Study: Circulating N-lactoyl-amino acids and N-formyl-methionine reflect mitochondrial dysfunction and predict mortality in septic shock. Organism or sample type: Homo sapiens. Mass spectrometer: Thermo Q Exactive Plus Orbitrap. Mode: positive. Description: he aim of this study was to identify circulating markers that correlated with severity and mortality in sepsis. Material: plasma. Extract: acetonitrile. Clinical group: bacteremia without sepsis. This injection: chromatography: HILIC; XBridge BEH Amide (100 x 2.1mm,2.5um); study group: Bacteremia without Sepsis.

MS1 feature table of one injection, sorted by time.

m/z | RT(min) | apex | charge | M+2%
896.768 | 1.78 | 5.3e4 | - | -
920.768 | 1.78 | 4.6e4 | - | -
265.111 | 1.78 | 4.4e4 | - | -
146.980 | 1.78 | 4.2e4 | - | -
901.803 | 1.80 | 1.3e5 | - | -
195.113 | 1.80 | 1.1e5 | - | -
759.629 | 1.80 | 7.1e4 | - | -
850.783 | 1.80 | 7.0e4 | - | -
913.795 | 1.80 | 5.4e4 | - | -
219.096 | 1.80 | 4.4e4 | - | -
112.076 | 1.80 | 4.3e4 | - | -
102.055 | 1.82 | 1.0e5 | - | -
425.345 | 1.82 | 8.8e4 | - | -
145.076 | 1.82 | 8.5e4 | - | -
392.125 | 1.82 | 7.7e4 | - | -
430.784 | 1.82 | 7.4e4 | - | -
673.528 | 1.82 | 6.5e4 | - | -
157.076 | 1.82 | 6.4e4 | - | -
472.218 | 1.82 | 6.3e4 | - | -
175.034 | 1.82 | 5.6e4 | - | -
500.304 | 1.84 | 3.9e5 | - | -
465.286 | 1.84 | 2.7e5 | - | -
469.262 | 1.84 | 2.1e5 | - | -
144.102 | 1.84 | 1.7e5 | - | -
398.326 | 1.84 | 1.5e5 | - | -
412.305 | 1.84 | 1.3e5 | - | -
180.102 | 1.84 | 1.0e5 | - | -
452.295 | 1.84 | 7.9e4 | - | -
146.060 | 1.84 | 6.3e4 | - | -
725.556 | 1.84 | 4.7e4 | - | -
176.107 | 1.84 | 3.7e4 | - | -
257.153 | 1.84 | 3.6e4 | - | -
517.330 | 1.86 | 5.9e5 | 1 | -
482.293 | 1.86 | 3.7e5 | - | -
223.133 | 1.86 | 3.4e5 | 1 | -
218.092 | 1.86 | 3.3e5 | - | -
876.799 | 1.86 | 2.2e5 | 1 | -
589.301 | 1.86 | 2.2e5 | - | -
396.311 | 1.86 | 6.5e4 | - | -
356.262 | 1.86 | 6.1e4 | - | -
361.183 | 1.86 | 5.8e4 | - | -
169.097 | 1.86 | 5.0e4 | - | -
166.032 | 1.86 | 4.6e4 | - | -
251.200 | 1.86 | 2.9e4 | - | -
370.295 | 1.88 | 4.1e5 | - | -
213.098 | 1.88 | 4.0e5 | - | -
225.999 | 1.88 | 2.7e5 | - | -
900.800 | 1.88 | 2.2e5 | - | -
241.143 | 1.88 | 2.2e5 | 1 | -
330.246 | 1.88 | 1.8e5 | 1 | -
192.159 | 1.88 | 1.4e5 | - | -
902.814 | 1.88 | 1.1e5 | - | -
915.811 | 1.88 | 1.0e5 | 1 | -
522.286 | 1.88 | 9.4e4 | - | -
149.071 | 1.88 | 8.8e4 | - | -
349.139 | 1.88 | 7.3e4 | - | -
641.307 | 1.88 | 6.1e4 | - | -
155.107 | 1.88 | 5.9e4 | - | -
605.236 | 1.88 | 5.5e4 | - | -
124.076 | 1.88 | 4.9e4 | - | -
138.091 | 1.88 | 4.2e4 | - | -
178.035 | 1.88 | 4.2e4 | - | -
199.001 | 1.88 | 3.6e4 | - | -
126.012 | 1.90 | 7.4e4 | - | -
185.103 | 1.90 | 6.6e4 | - | -
328.231 | 1.90 | 6.2e4 | - | -
222.098 | 1.90 | 6.0e4 | - | -
186.076 | 1.90 | 6.0e4 | - | -
401.199 | 1.90 | 4.8e4 | - | -
182.069 | 1.90 | 4.5e4 | - | -
246.067 | 1.90 | 4.4e4 | - | -
159.113 | 1.90 | 4.2e4 | - | -
190.089 | 1.92 | 9.8e4 | - | -
178.089 | 1.92 | 9.2e4 | - | -
226.180 | 1.92 | 9.1e4 | - | -
188.128 | 1.92 | 8.7e4 | - | -
115.050 | 1.92 | 5.3e4 | - | -
304.230 | 1.92 | 4.0e4 | - | -
357.281 | 1.92 | 3.8e4 | - | -
139.086 | 1.94 | 1.7e5 | - | -
223.053 | 1.94 | 1.0e5 | - | -
173.071 | 1.94 | 8.3e4 | - | -
371.227 | 1.94 | 7.3e4 | - | -
903.818 | 1.94 | 6.5e4 | - | -
227.128 | 1.94 | 3.6e4 | - | -
175.086 | 1.96 | 8.4e5 | 1 | -
158.060 | 1.96 | 1.1e5 | - | -
251.031 | 1.96 | 9.4e4 | - | -
184.169 | 1.96 | 5.2e4 | - | -
352.165 | 1.96 | 4.4e4 | - | -
879.739 | 1.96 | 3.5e4 | - | -
195.123 | 1.98 | 6.3e5 | 1 | -
239.149 | 1.98 | 5.6e5 | - | -
283.175 | 1.98 | 5.0e5 | 1 | -
376.130 | 1.98 | 9.5e4 | - | -
209.117 | 1.98 | 7.9e4 | - | -
132.044 | 1.98 | 6.9e4 | - | -
161.018 | 1.98 | 6.9e4 | - | -
171.113 | 1.98 | 5.7e4 | - | -
227.175 | 1.98 | 4.7e4 | - | -
305.157 | 1.98 | 3.2e4 | - | -
432.280 | 2.00 | 5.0e5 | 1 | -
327.201 | 2.00 | 3.8e5 | 1 | -
225.069 | 2.00 | 2.4e5 | - | -
256.175 | 2.00 | 1.7e5 | - | -
298.097 | 2.00 | 1.2e5 | - | -
257.039 | 2.00 | 8.4e4 | - | -
394.140 | 2.00 | 7.4e4 | - | -
133.086 | 2.00 | 5.2e4 | - | -
217.106 | 2.00 | 4.9e4 | - | -
174.112 | 2.00 | 3.6e4 | - | -
165.066 | 2.02 | 2.2e5 | - | -
349.183 | 2.02 | 5.4e4 | - | -
143.118 | 2.04 | 2.2e5 | - | -
476.306 | 2.04 | 1.8e5 | 1 | -
97.040 | 2.04 | 1.1e5 | - | -
76.076 | 2.04 | 6.3e4 | - | -
101.060 | 2.04 | 5.1e4 | - | -
212.149 | 2.04 | 4.3e4 | - | -
251.139 | 2.04 | 2.9e4 | - | -
151.096 | 2.06 | 5.4e5 | - | -
243.181 | 2.06 | 5.3e5 | 1 | -
213.076 | 2.06 | 1.7e5 | - | -
168.123 | 2.06 | 1.3e5 | - | -
149.060 | 2.06 | 1.1e5 | - | -
186.126 | 2.06 | 1.0e5 | - | -
173.078 | 2.06 | 9.9e4 | - | -
98.060 | 2.06 | 8.8e4 | - | -
627.534 | 2.06 | 6.8e4 | - | -
429.072 | 2.06 | 4.6e4 | - | -
285.188 | 2.06 | 3.1e4 | - | -
207.110 | 2.08 | 4.8e5 | 1 | -
125.107 | 2.08 | 4.4e5 | 1 | -
208.097 | 2.08 | 2.7e5 | 1 | -
230.102 | 2.08 | 2.1e5 | - | -
167.070 | 2.08 | 2.0e5 | - | -
904.590 | 2.08 | 9.2e4 | 1 | -
223.084 | 2.08 | 8.9e4 | - | -
173.128 | 2.08 | 8.5e4 | - | -
244.191 | 2.08 | 8.2e4 | - | -
199.108 | 2.08 | 5.1e4 | - | -
140.068 | 2.08 | 4.4e4 | - | -
129.052 | 2.08 | 4.1e4 | - | -
85.040 | 2.08 | 2.9e4 | - | -
169.097 | 2.10 | 8.3e5 | - | -
212.118 | 2.10 | 5.8e5 | 1 | -
150.055 | 2.10 | 2.8e5 | - | -
464.181 | 2.10 | 9.8e4 | - | -
172.097 | 2.10 | 4.8e4 | - | -
254.138 | 2.10 | 3.6e4 | - | -
564.358 | 2.10 | 3.5e4 | - | -
303.170 | 2.12 | 1.5e5 | - | -
603.534 | 2.12 | 7.4e4 | - | -
313.154 | 2.12 | 7.3e4 | - | -
250.093 | 2.12 | 6.2e4 | - | -
118.068 | 2.12 | 3.5e4 | - | -
195.101 | 2.12 | 2.9e4 | - | -
384.079 | 2.14 | 4.2e4 | - | -
167.081 | 2.14 | 3.9e4 | - | -
780.454 | 2.14 | 3.2e4 | - | -
243.054 | 2.17 | 1.6e5 | - | -
240.149 | 2.17 | 7.4e4 | - | -
195.113 | 2.17 | 3.7e4 | - | -
105.070 | 2.17 | 3.5e4 | - | -
222.149 | 2.19 | 8.3e5 | - | -
428.069 | 2.19 | 3.3e5 | - | -
658.286 | 2.19 | 1.8e5 | 1 | -
333.144 | 2.19 | 1.6e5 | 1 | -
123.047 | 2.19 | 7.7e4 | - | -
442.352 | 2.19 | 6.7e4 | 1 | -
478.197 | 2.19 | 6.6e4 | - | -
128.070 | 2.19 | 6.4e4 | - | -
776.442 | 2.19 | 6.4e4 | - | -
880.590 | 2.19 | 5.7e4 | 1 | -
153.058 | 2.19 | 5.4e4 | - | -
241.157 | 2.19 | 4.6e4 | - | -
194.092 | 2.19 | 4.5e4 | - | -
514.290 | 2.19 | 4.2e4 | - | -
491.259 | 2.19 | 3.8e4 | - | -
787.662 | 2.19 | 3.4e4 | - | -
153.128 | 2.19 | 3.0e4 | - | -
104.071 | 2.21 | 2.0e5 | - | -
167.074 | 2.21 | 1.7e5 | - | -
194.104 | 2.21 | 1.4e5 | - | -
107.049 | 2.21 | 5.1e4 | - | -
419.315 | 2.21 | 5.0e4 | - | -
878.807 | 2.21 | 4.6e4 | - | -
220.060 | 2.21 | 4.3e4 | - | -
117.070 | 2.21 | 4.2e4 | - | -
615.244 | 2.21 | 3.6e4 | - | -
88.058 | 2.21 | 3.2e4 | - | -
101.035 | 2.21 | 3.0e4 | - | -
568.339 | 2.23 | 2.6e5 | 1 | -
72.081 | 2.23 | 2.5e5 | - | -
159.117 | 2.23 | 1.6e5 | - | -
163.075 | 2.23 | 1.6e5 | - | -
462.202 | 2.23 | 6.2e4 | - | -
110.060 | 2.23 | 5.0e4 | - | -
127.050 | 2.23 | 4.5e4 | - | -
243.134 | 2.23 | 4.2e4 | - | -
262.092 | 2.23 | 2.9e4 | - | -
136.039 | 2.25 | 5.5e5 | - | -
130.159 | 2.25 | 4.3e5 | 1 | -
544.339 | 2.25 | 2.3e5 | 1 | -
499.319 | 2.25 | 1.4e5 | - | -
127.087 | 2.25 | 1.2e5 | - | -
412.305 | 2.25 | 1.0e5 | 1 | -
124.897 | 2.25 | 9.6e4 | - | -
820.467 | 2.25 | 8.3e4 | 1 | -
579.312 | 2.25 | 7.8e4 | - | -
535.285 | 2.25 | 7.6e4 | - | -
466.352 | 2.25 | 6.4e4 | - | -
416.337 | 2.25 | 6.0e4 | - | -
517.240 | 2.25 | 5.9e4 | - | -
512.267 | 2.25 | 5.6e4 | - | -
164.074 | 2.25 | 4.4e4 | - | -
563.225 | 2.25 | 4.3e4 | - | -
149.063 | 2.25 | 4.1e4 | - | -
417.337 | 2.25 | 4.0e4 | - | -
281.186 | 2.25 | 3.4e4 | - | -
256.263 | 2.25 | 3.3e4 | - | -
343.267 | 2.27 | 2.1e5 | - | -
330.264 | 2.27 | 1.2e5 | - | -
314.217 | 2.27 | 9.5e4 | - | -
126.895 | 2.27 | 9.3e4 | - | -
543.326 | 2.27 | 5.8e4 | - | -
326.232 | 2.27 | 5.3e4 | - | -
628.404 | 2.27 | 4.9e4 | - | -
496.301 | 2.27 | 4.2e4 | - | -
107.085 | 2.27 | 3.6e4 | - | -
142.869 | 2.27 | 3.2e4 | - | -
510.355 | 2.29 | 7.2e4 | - | -
295.122 | 2.29 | 4.9e4 | - | -
547.357 | 2.29 | 3.9e4 | - | -
85.040 | 2.29 | 3.3e4 | - | -
195.138 | 2.29 | 3.2e4 | - | -
130.159 | 2.31 | 3.6e5 | - | -
472.363 | 2.31 | 1.8e5 | 1 | -
547.250 | 2.31 | 1.2e5 | 1 | -
360.134 | 2.31 | 1.1e5 | 1 | -
123.092 | 2.31 | 9.9e4 | - | -
85.028 | 2.31 | 9.6e4 | - | -
362.381 | 2.31 | 8.5e4 | - | -
317.149 | 2.31 | 5.8e4 | - | -
500.322 | 2.31 | 4.6e4 | - | -
259.176 | 2.31 | 4.1e4 | - | -
199.001 | 2.31 | 4.1e4 | - | -
169.170 | 2.31 | 3.6e4 | - | -
484.363 | 2.31 | 3.5e4 | - | -
279.170 | 2.31 | 3.2e4 | - | -
136.076 | 2.31 | 3.1e4 | - | -
542.295 | 2.33 | 4.2e5 | 1 | -
344.140 | 2.33 | 2.5e5 | 1 | -
206.125 | 2.33 | 2.1e5 | - | -
318.161 | 2.33 | 2.0e5 | 1 | -
261.089 | 2.33 | 2.0e5 | - | -
90.536 | 2.33 | 1.4e5 | - | -
223.152 | 2.33 | 1.2e5 | - | -
224.066 | 2.33 | 9.3e4 | - | -
263.075 | 2.33 | 7.4e4 | - | -
261.103 | 2.33 | 6.9e4 | - | -
181.579 | 2.33 | 6.0e4 | - | -
403.177 | 2.33 | 6.0e4 | - | -
80.364 | 2.33 | 5.0e4 | - | -
90.787 | 2.33 | 3.0e4 | - | -
175.048 | 2.35 | 7.2e5 | 1 | -
154.050 | 2.35 | 6.9e5 | 1 | -
241.093 | 2.35 | 5.9e5 | 1 | -
518.320 | 2.35 | 4.9e5 | - | -
177.066 | 2.35 | 3.7e5 | 1 | -
526.292 | 2.35 | 3.3e5 | 1 | -
400.106 | 2.35 | 2.9e5 | 1 | -
494.324 | 2.35 | 2.3e5 | 1 | -
417.319 | 2.35 | 2.3e5 | - | -
542.322 | 2.35 | 2.0e5 | - | -
387.293 | 2.35 | 1.4e5 | - | -
480.308 | 2.35 | 1.3e5 | 1 | -
85.028 | 2.35 | 9.5e4 | - | -
119.085 | 2.35 | 8.9e4 | - | -
339.235 | 2.35 | 8.2e4 | - | -
534.295 | 2.35 | 8.2e4 | - | -
479.296 | 2.35 | 7.8e4 | - | -
194.081 | 2.35 | 6.9e4 | - | -
267.097 | 2.35 | 6.7e4 | - | -
205.086 | 2.35 | 6.1e4 | - | -
251.128 | 2.35 | 5.8e4 | - | -
372.220 | 2.35 | 5.2e4 | - | -
117.102 | 2.35 | 5.1e4 | - | -
743.290 | 2.35 | 4.7e4 | - | -
228.232 | 2.35 | 4.1e4 | - | -
162.055 | 2.35 | 4.0e4 | - | -
95.060 | 2.35 | 4.0e4 | - | -
548.275 | 2.35 | 3.8e4 | - | -
378.145 | 2.35 | 3.8e4 | - | -
745.275 | 2.35 | 3.7e4 | - | -
618.216 | 2.35 | 3.5e4 | - | -
275.187 | 2.35 | 3.4e4 | - | -
149.071 | 2.35 | 3.4e4 | - | -
151.075 | 2.35 | 3.1e4 | - | -
554.392 | 2.35 | 3.1e4 | - | -
97.076 | 2.35 | 3.1e4 | - | -
160.097 | 2.37 | 2.4e5 | - | -
502.292 | 2.37 | 1.3e5 | 1 | -
102.055 | 2.37 | 1.2e5 | - | -
108.044 | 2.37 | 9.2e4 | - | -
362.107 | 2.37 | 8.9e4 | - | -
153.074 | 2.37 | 8.4e4 | - | -
147.003 | 2.37 | 7.0e4 | - | -
508.376 | 2.37 | 5.1e4 | - | -
757.270 | 2.37 | 4.3e4 | - | -
329.005 | 2.37 | 4.2e4 | - | -
595.271 | 2.37 | 4.2e4 | - | -
176.070 | 2.37 | 4.1e4 | - | -
253.143 | 2.37 | 3.9e4 | - | -
482.360 | 2.37 | 3.7e4 | - | -
777.693 | 2.37 | 3.2e4 | - | -
199.169 | 2.37 | 3.1e4 | - | -
183.113 | 2.39 | 2.2e5 | 1 | -
191.022 | 2.39 | 4.5e4 | - | -
327.008 | 2.39 | 3.1e4 | - | -
466.277 | 2.39 | 3.0e4 | - | -
386.290 | 2.41 | 5.8e5 | - | -
114.091 | 2.41 | 4.6e5 | - | -
338.232 | 2.41 | 3.4e5 | - | -
102.091 | 2.41 | 3.2e5 | - | -
388.305 | 2.41 | 1.6e5 | 1 | -
604.296 | 2.41 | 8.4e4 | 1 | -
468.308 | 2.41 | 8.2e4 | - | -
600.283 | 2.41 | 7.1e4 | - | -
317.056 | 2.41 | 6.4e4 | - | -
238.107 | 2.41 | 6.1e4 | - | -
261.104 | 2.41 | 6.1e4 | - | -
495.222 | 2.41 | 5.5e4 | - | -
213.148 | 2.41 | 4.1e4 | - | -
152.071 | 2.41 | 3.7e4 | - | -
109.101 | 2.41 | 3.6e4 | - | -
223.105 | 2.41 | 3.2e4 | - | -
416.315 | 2.43 | 8.6e5 | - | -
80.049 | 2.43 | 5.0e5 | - | -
478.292 | 2.43 | 2.6e5 | - | -
384.274 | 2.43 | 2.3e5 | 1 | -
274.183 | 2.43 | 2.2e5 | - | -
482.323 | 2.43 | 2.0e5 | 1 | -
602.242 | 2.43 | 1.8e5 | 1 | -
129.066 | 2.43 | 1.5e5 | - | -
504.275 | 2.43 | 1.5e5 | 1 | -
104.992 | 2.43 | 1.3e5 | - | -
462.267 | 2.43 | 1.2e5 | 1 | -
414.321 | 2.43 | 1.2e5 | 1 | -
151.061 | 2.43 | 9.2e4 | - | -
276.199 | 2.43 | 7.7e4 | - | -
578.244 | 2.43 | 6.2e4 | - | -
500.276 | 2.43 | 6.0e4 | - | -
137.046 | 2.43 | 5.6e4 | - | -
137.107 | 2.43 | 5.1e4 | - | -
251.077 | 2.43 | 4.9e4 | - | -
147.076 | 2.43 | 4.5e4 | - | -
418.322 | 2.43 | 4.2e4 | - | -
95.024 | 2.43 | 4.0e4 | - | -
350.232 | 2.43 | 4.0e4 | - | -
235.173 | 2.43 | 3.9e4 | - | -
134.081 | 2.43 | 3.7e4 | - | -
484.312 | 2.43 | 3.7e4 | - | -
120.056 | 2.43 | 3.7e4 | - | -
455.296 | 2.43 | 3.6e4 | - | -
192.102 | 2.43 | 3.6e4 | - | -
466.290 | 2.43 | 3.4e4 | - | -
162.112 | 2.43 | 3.3e4 | - | -
84.081 | 2.43 | 3.1e4 | - | -
138.091 | 2.45 | 7.0e4 | - | -
168.065 | 2.45 | 6.3e4 | - | -
94.065 | 2.45 | 5.1e4 | - | -
202.107 | 2.45 | 4.4e4 | - | -
144.102 | 2.45 | 3.1e4 | - | -
155.118 | 2.47 | 4.9e5 | 1 | -
109.032 | 2.47 | 1.8e5 | - | -
145.097 | 2.47 | 1.2e5 | - | -
150.055 | 2.47 | 7.4e4 | - | -
211.116 | 2.47 | 6.1e4 | - | -
129.102 | 2.47 | 4.0e4 | - | -
454.292 | 2.49 | 1.4e5 | - | -
314.225 | 2.49 | 1.1e5 | - | -
194.108 | 2.51 | 3.3e4 | - | -
210.112 | 2.53 | 4.7e5 | - | -
574.315 | 2.53 | 4.3e4 | - | -
476.348 | 2.53 | 3.8e4 | - | -
533.325 | 2.55 | 6.6e5 | 1 | -
302.232 | 2.55 | 3.4e5 | 1 | -
336.216 | 2.55 | 2.4e5 | 1 | -
516.299 | 2.55 | 1.7e5 | - | -
167.079 | 2.55 | 1.5e5 | - | -
498.288 | 2.55 | 1.3e5 | 1 | -
480.277 | 2.55 | 1.1e5 | 1 | -
670.304 | 2.55 | 9.7e4 | 1 | -
626.278 | 2.55 | 8.1e4 | 1 | -
326.196 | 2.55 | 6.9e4 | - | -
213.123 | 2.55 | 3.8e4 | - | -
342.173 | 2.57 | 9.2e4 | - | -
382.258 | 2.57 | 5.3e4 | - | -
155.154 | 2.57 | 3.8e4 | - | -
